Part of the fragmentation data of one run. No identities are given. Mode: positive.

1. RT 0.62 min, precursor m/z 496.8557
ms2:
- [170.9260, 15]
- [214.9201, 100]
- [218.9055, 9]
- [344.8770, 56]
- [345.8761, 11]
- [458.8618, 28]
- [460.8578, 10]
- [474.8294, 47]
- [475.8259, 10]
- [478.8315, 12]

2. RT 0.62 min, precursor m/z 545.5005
ms2:
- [140.9187, 13]
- [170.9292, 13]
- [214.9176, 100]
- [344.8479, 7]
- [344.8741, 41]
- [458.8663, 6]
- [459.8608, 9]
- [474.8404, 52]
- [475.8451, 15]
- [476.8401, 8]

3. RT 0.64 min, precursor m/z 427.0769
ms2:
- [98.9761, 48]
- [158.9973, 31]
- [170.9986, 24]
- [182.9965, 84]
- [201.0076, 38]
- [243.0189, 100]
- [261.0302, 96]
- [321.0513, 27]
- [381.0725, 69]
- [427.0777, 61]

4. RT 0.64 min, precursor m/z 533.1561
ms2:
- [158.9970, 11]
- [182.0333, 19]
- [191.0390, 21]
- [219.0180, 10]
- [261.0293, 18]
- [272.0645, 27]
- [281.0700, 46]
- [362.0951, 100]
- [381.0706, 32]
- [441.0916, 10]

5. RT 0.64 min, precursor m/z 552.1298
ms2:
- [149.9923, 18]
- [180.0013, 53]
- [201.0085, 23]
- [210.0130, 22]
- [231.0167, 19]
- [240.0219, 42]
- [270.0323, 32]
- [291.0381, 59]
- [381.0719, 84]
- [552.1286, 100]

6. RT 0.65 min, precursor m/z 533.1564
ms2:
- [158.9970, 12]
- [182.0332, 18]
- [191.0384, 21]
- [219.0178, 12]
- [243.0186, 12]
- [261.0283, 16]
- [272.0653, 24]
- [281.0707, 46]
- [362.0966, 100]
- [381.0709, 30]

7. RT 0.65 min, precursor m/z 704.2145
ms2:
- [182.0324, 7]
- [191.0392, 8]
- [200.0435, 5]
- [272.0663, 16]
- [281.0709, 32]
- [362.0973, 100]
- [381.0707, 11]
- [441.0919, 6]
- [533.1554, 41]
- [533.6534, 13]

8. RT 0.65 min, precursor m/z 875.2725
ms2:
- [272.0649, 4]
- [281.0700, 12]
- [362.0980, 100]
- [365.1050, 6]
- [533.1565, 85]
- [533.6570, 22]
- [534.1611, 3]
- [704.2130, 20]
- [704.7104, 8]
- [875.2701, 4]

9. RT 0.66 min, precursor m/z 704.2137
ms2:
- [182.0327, 4]
- [191.0377, 6]
- [200.0435, 4]
- [272.0638, 14]
- [281.0684, 24]
- [362.0956, 100]
- [381.0684, 10]
- [441.0897, 6]
- [533.1543, 52]
- [533.6555, 13]

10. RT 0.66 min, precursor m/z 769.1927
ms2:
- [243.0180, 6]
- [261.0286, 13]
- [321.0498, 10]
- [365.1078, 21]
- [381.0719, 41]
- [427.0762, 66]
- [441.0912, 26]
- [598.1994, 4]
- [723.1869, 100]
- [769.1990, 8]

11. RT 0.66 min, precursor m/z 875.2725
ms2:
- [272.0636, 5]
- [281.0712, 15]
- [362.0975, 100]
- [381.0746, 3]
- [441.0903, 2]
- [533.1552, 93]
- [533.6545, 26]
- [704.2137, 23]
- [704.7153, 8]
- [704.7468, 2]

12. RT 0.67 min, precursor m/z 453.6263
ms2:
- [97.0296, 13]
- [98.9766, 31]
- [104.1082, 73]
- [110.9752, 13]
- [170.9987, 16]
- [184.0616, 36]
- [240.0232, 27]
- [282.0371, 100]
- [283.0692, 31]
- [362.1019, 13]

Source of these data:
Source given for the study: unidentified soil organisms
Instrument: TripleTOF 5600
Sample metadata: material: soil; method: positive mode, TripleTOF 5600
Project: Nitrogen deposition soil samples
